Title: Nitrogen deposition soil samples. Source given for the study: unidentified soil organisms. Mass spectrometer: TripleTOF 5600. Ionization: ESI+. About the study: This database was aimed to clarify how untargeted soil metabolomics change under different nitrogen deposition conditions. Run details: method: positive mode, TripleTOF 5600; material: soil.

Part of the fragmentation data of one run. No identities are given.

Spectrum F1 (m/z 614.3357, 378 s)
509.2985 13
511.2835 12
527.2975 80
573.3075 100
591.3346 7

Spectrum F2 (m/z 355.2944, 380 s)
46.0673 31
73.0468 14
85.0656 6
91.0555 100
105.0678 3
109.0999 14
119.0830 7
120.0777 7
147.1168 16
247.2094 5
267.0000 33
299.0929 18
355.2904 13

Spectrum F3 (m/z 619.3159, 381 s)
292.2126 4
527.3163 40
559.3277 100
573.3026 53
573.3277 51

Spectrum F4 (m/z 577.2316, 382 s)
120.0826 7
271.1876 5
323.1255 5
399.1614 6
524.3655 3
531.2241 100
531.2695 7
542.3282 3
560.3428 7
577.2252 20

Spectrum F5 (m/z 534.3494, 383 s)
60.0843 5
119.0836 11
155.0683 35
173.0803 41
316.1906 12
318.2363 100
341.2385 26
481.2937 15
517.2300 76

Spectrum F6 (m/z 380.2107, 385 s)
210.0829 20
220.1020 8
316.1834 10
316.2042 100
332.1920 46
332.2182 15
362.2043 16
380.2158 8

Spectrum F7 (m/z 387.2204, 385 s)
57.0374 16
74.0985 23
91.0555 20
105.0734 4
107.0481 17
119.0882 5
121.0638 9
145.0658 40
163.0748 100
387.2151 24

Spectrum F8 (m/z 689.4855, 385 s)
311.2301 30
317.2228 10
362.2727 15
507.3300 4
689.4860 100

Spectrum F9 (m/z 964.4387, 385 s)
69.0365 3
155.0724 19
241.1053 10
259.1180 1
327.1465 13
345.1661 5
413.1653 2
413.1902 2
431.1767 1
431.1978 1
499.2143 9
517.2225 1
603.2551 3
671.2690 1
689.4659 3
689.4963 1
690.0231 1
757.3306 2
861.3698 2
964.4439 100

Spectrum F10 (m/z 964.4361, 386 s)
69.0342 3
155.0699 14
241.1080 11
259.1154 3
327.1439 9
345.1557 2
413.1801 3
431.1917 6
499.2074 3
517.2280 3
585.2587 1
603.2521 1
671.2721 3
689.2896 1
689.3207 2
947.4106 2
964.4337 100

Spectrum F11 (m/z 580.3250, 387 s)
46.0674 14
133.0656 16
135.1193 18
163.0730 15
239.1767 5
267.1511 11
270.2431 17
562.3433 33
580.3293 100

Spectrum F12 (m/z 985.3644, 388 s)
453.1775 5
539.1971 7
797.3373 18
899.3025 7
969.3946 100
969.4515 15

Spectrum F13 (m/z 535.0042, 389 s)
115.0531 3
121.0614 2
133.0625 6
163.0721 3
163.0799 9
223.1343 7
457.2051 5
489.2804 3
490.9844 36
535.0017 100

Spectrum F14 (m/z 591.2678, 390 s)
55.0564 17
83.0497 100
97.0284 26
101.0613 5
115.0561 14
127.0423 11
183.0491 27
201.1107 5
209.0770 19
219.0488 7
227.0804 13
227.0947 73
237.1068 26
243.2099 8
245.0984 26
246.1012 10
261.2312 32
265.0920 16
278.2256 28
278.2409 28
278.2610 6
287.1151 11
297.1051 17
306.1147 18
309.1332 12
313.0862 47
314.0724 12
327.1494 42
334.2359 24
349.1134 19
381.1564 65
409.1273 37
409.1410 98
410.1296 20
489.1974 15
574.2881 36

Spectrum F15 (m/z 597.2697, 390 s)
55.0570 10
81.0348 4
83.0500 100
97.0310 9
101.0599 21
127.0394 11
209.0813 28
227.0925 96
228.0962 9
245.1028 69
263.1196 5
309.1316 16
327.1455 78
328.1504 13
435.1650 5
453.1771 11
471.1914 10
472.1925 3
489.1981 44
490.1982 7
507.2037 9
535.2221 4
553.2272 5
571.2367 10

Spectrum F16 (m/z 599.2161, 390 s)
55.0570 4
83.0505 39
97.0289 9
101.0593 8
127.0411 4
139.0069 9
185.0826 6
194.9934 5
209.0789 4
227.0926 24
235.0297 11
245.1024 4
249.0442 8
265.0344 7
269.0373 4
277.0399 6
281.0733 13
283.0509 7
287.1082 5
307.0838 4
327.1421 14
336.0966 21
343.0786 7
350.0965 7
365.1015 4
399.1100 16
411.1240 5
425.1141 25
426.1202 7
436.1623 4
457.1415 5
499.1633 23
499.6700 10
511.1629 5
549.2085 7
599.2132 100

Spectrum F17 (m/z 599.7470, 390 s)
55.0566 8
83.0510 100
97.0305 21
101.0603 19
109.0300 6
127.0365 13
139.0038 9
185.0834 7
186.0785 7
195.0008 7
199.0290 7
209.0816 6
222.9823 11
227.0932 47
228.0984 8
235.0266 13
249.0456 13
269.0395 5
277.0486 10
281.0745 13
282.0732 11
309.1391 10
327.1434 51
336.0932 5
337.0979 5
366.0895 6
399.1101 18
400.1104 7
411.1214 15
425.1175 46
426.1217 10
499.1771 11
499.6732 21
511.1807 10
529.1734 16
593.2298 7

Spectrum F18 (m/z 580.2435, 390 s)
46.0733 6
55.0592 4
69.0290 8
83.0492 100
84.0533 11
85.0277 6
97.0302 9
101.0619 33
109.0264 9
127.0397 12
146.0561 11
209.0791 9
227.0900 91
245.1010 78
309.1407 21
327.1427 52
327.1561 14
545.3002 11

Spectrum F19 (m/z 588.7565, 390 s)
55.0569 17
81.0343 7
83.0498 91
97.0285 21
101.0619 11
109.0286 8
127.0395 21
209.0930 25
227.0909 100
228.0907 11
228.1000 4
245.1021 52
246.1167 8
309.1457 9
327.1440 70
328.1414 5
353.1170 8
471.1763 12
489.2030 54
490.1851 6

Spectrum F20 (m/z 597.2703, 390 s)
55.0555 8
81.0342 4
83.0498 100
97.0286 10
101.0606 19
109.0300 3
127.0392 10
145.0498 4
185.0826 3
209.0790 29
227.0921 96
228.0935 6
245.1030 59
246.1058 6
309.1324 16
310.1373 3
327.1454 90
328.1476 9
353.1273 3
409.1822 6
453.1769 13
471.1804 17
489.1953 28
490.2003 5
507.2116 11
508.1989 3
553.2305 4
571.2454 12

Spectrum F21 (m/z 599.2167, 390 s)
55.0576 4
83.0512 37
84.0534 6
97.0281 7
101.0595 10
109.0278 4
185.0811 5
194.9973 6
213.0426 8
227.0962 15
235.0294 9
249.0395 4
249.0564 4
265.0420 4
281.0717 13
283.0513 4
301.0549 5
307.0529 6
307.0900 7
309.0608 5
327.1439 20
336.0966 11
343.0708 6
365.0970 13
384.1028 5
399.1076 28
407.0989 4
411.1268 11
425.1111 32
426.1193 6
436.1403 6
449.1451 6
499.1642 33
499.6597 9
499.6830 10
599.2208 100

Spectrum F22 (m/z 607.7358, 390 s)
55.0567 23
81.0350 10
83.0503 100
97.0270 17
101.0586 37
139.0113 5
194.9917 22
227.0901 52
245.1051 12
278.2579 61
294.2412 27
327.1454 42
411.1328 16
415.0850 35
599.2128 38

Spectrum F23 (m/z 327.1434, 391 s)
55.0571 28
67.0572 15
77.0431 12
80.9736 24
83.0503 38
95.0847 5
97.0247 7
98.9848 100
101.0601 7
109.0294 8
151.0526 12
152.0611 42
171.0846 10
197.0839 14
215.0256 14
229.0926 4
233.0366 4
251.0469 15

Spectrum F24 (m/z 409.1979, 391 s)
69.0742 34
101.0644 21
107.0525 43
134.0681 96
145.0532 50
145.1042 100

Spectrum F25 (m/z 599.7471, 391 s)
55.0562 9
81.0354 10
83.0503 100
97.0285 24
101.0602 14
139.0074 11
180.9803 11
185.0823 8
209.0791 6
227.0918 64
228.0937 12
235.0329 13
249.0453 7
253.0749 9
267.0862 13
287.1161 6
307.0839 16
309.0650 9
309.1340 6
327.1427 33
327.1624 8
336.1005 8
343.0716 8
345.0798 5
349.1265 11
365.0846 10
397.0868 6
399.1153 14
409.1730 13
411.1155 11
411.1262 13
425.1057 23
426.1159 12
493.1708 13
499.6648 34
529.1821 19

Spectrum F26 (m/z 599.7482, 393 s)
55.0583 15
83.0508 93
97.0291 13
227.0882 100
307.0872 18
309.1351 36
336.1060 9
399.1056 31
411.1377 21
499.6687 63

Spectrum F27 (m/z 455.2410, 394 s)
95.0880 2
131.0825 1
163.0467 1
173.1319 3
191.0277 2
203.1134 16
221.1210 17
265.1663 3
353.1442 13
381.1308 3
437.1930 3
455.2425 100

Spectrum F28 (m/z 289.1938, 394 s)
41.0416 10
44.0150 13
57.0727 68
72.0424 47
91.0535 5
100.0748 100
156.1369 60

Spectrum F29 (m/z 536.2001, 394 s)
69.0352 11
73.0495 8
124.9898 10
145.0657 5
147.0649 16
155.0677 4
163.0747 11
211.0291 13
221.0868 10
223.0559 4
229.0347 5
265.0223 11
278.0875 13
281.0520 100
297.0641 18
298.0660 4
299.0607 12
315.0765 6
326.9642 21
341.0020 5
341.0284 10
383.0950 8
383.1092 6
401.1245 5
415.0275 29
458.2982 5
469.1390 12
487.1573 4
493.1973 9
495.3012 6
503.0814 9
503.1031 12
503.1227 4
519.1204 7
519.1548 6
536.1977 48

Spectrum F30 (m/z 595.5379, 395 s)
133.1023 3
223.1371 5
253.2012 3
271.2075 7
289.2126 4
302.3047 100
316.2273 5
317.2079 9
318.2456 4

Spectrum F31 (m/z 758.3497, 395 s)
69.0343 37
69.0396 7
147.0665 3
155.0708 100
173.0837 22
221.0806 4
241.1075 30
259.1184 13
281.0554 19
302.3094 48
318.2611 20
327.1478 33
345.1465 5
355.0752 31
429.2266 12
431.1835 23
431.2114 17
671.3029 7
706.8154 22
758.3453 61

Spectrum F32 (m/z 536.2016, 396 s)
69.0355 5
121.0685 9
124.9937 5
135.0809 6
147.0645 32
149.0903 4
163.0740 6
221.0900 5
247.1679 10
281.0497 100
281.0869 5
297.0708 19
326.9627 17
380.1406 9
415.0318 14
415.0553 10
469.1231 7
487.1435 7
503.1128 7
503.1326 11
519.1424 18
536.2048 44

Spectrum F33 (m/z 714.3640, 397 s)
105.0669 8
107.0477 15
121.0655 4
133.0655 11
147.1235 7
159.0881 10
161.1345 10
163.0767 100
175.0782 11
177.0894 5
177.1208 8
193.0831 6
207.1006 12
239.1053 13
280.2624 10
294.2379 7
313.1530 11
325.1546 15
404.2326 4
419.1749 12
651.2458 21
696.4919 21
697.4689 11

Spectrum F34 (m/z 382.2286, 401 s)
87.0456 4
236.1322 9
239.1468 12
318.2096 100
334.1883 4
334.2111 29
336.2230 4
382.2279 15

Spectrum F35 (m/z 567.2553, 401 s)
67.0548 1
99.0799 2
103.0564 6
116.9693 3
131.0481 41
133.0670 4
147.0444 6
161.0594 8
163.0721 10
179.0661 6
185.0578 13
201.0507 4
235.2042 1
253.2201 3
263.2369 4
270.2469 12
280.2647 3
280.2765 4
296.2656 2
303.1217 5
465.1902 23
567.2516 100

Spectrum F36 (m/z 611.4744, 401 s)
123.1225 5
125.0941 5
165.1230 6
263.2313 8
267.0056 12
279.2453 10
280.2640 28
281.2662 28
283.0535 8
299.2622 8
304.1936 8
316.2258 100
316.2850 11
318.2291 6
318.2449 44
318.3010 17
355.0476 9
356.0703 20
389.1768 7

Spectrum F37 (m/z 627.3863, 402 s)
123.1171 1
280.2694 10
296.2658 1
330.1649 4
331.1688 3
332.2015 2
332.2252 6
359.2065 2
583.3887 13
627.3906 100

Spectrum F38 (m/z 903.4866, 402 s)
129.0530 3
280.2566 9
309.1208 10
397.3052 16
415.3212 100
433.3205 40
561.3795 13
903.4885 49

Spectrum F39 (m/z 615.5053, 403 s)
318.2401 100
318.2998 21
320.2570 22
555.3163 7
597.4679 5

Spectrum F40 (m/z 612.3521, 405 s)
107.0496 43
117.0927 13
133.0674 61
145.0615 13
147.0795 38
163.0732 24
177.0921 19
181.0895 13
189.0950 15
193.0806 29
221.1151 13
223.1318 57
263.2356 42
279.2375 16
280.2650 100
281.2674 22
297.2410 11
309.1477 34
316.2186 25
316.2318 39
317.2253 52
318.2359 68
320.2531 18
325.1517 59
334.2083 28
343.1541 18
355.0607 25
357.0534 23
357.0797 12
385.1967 13
385.2108 13
461.2389 19
475.1981 14
595.3168 43
595.3483 16
612.3524 97
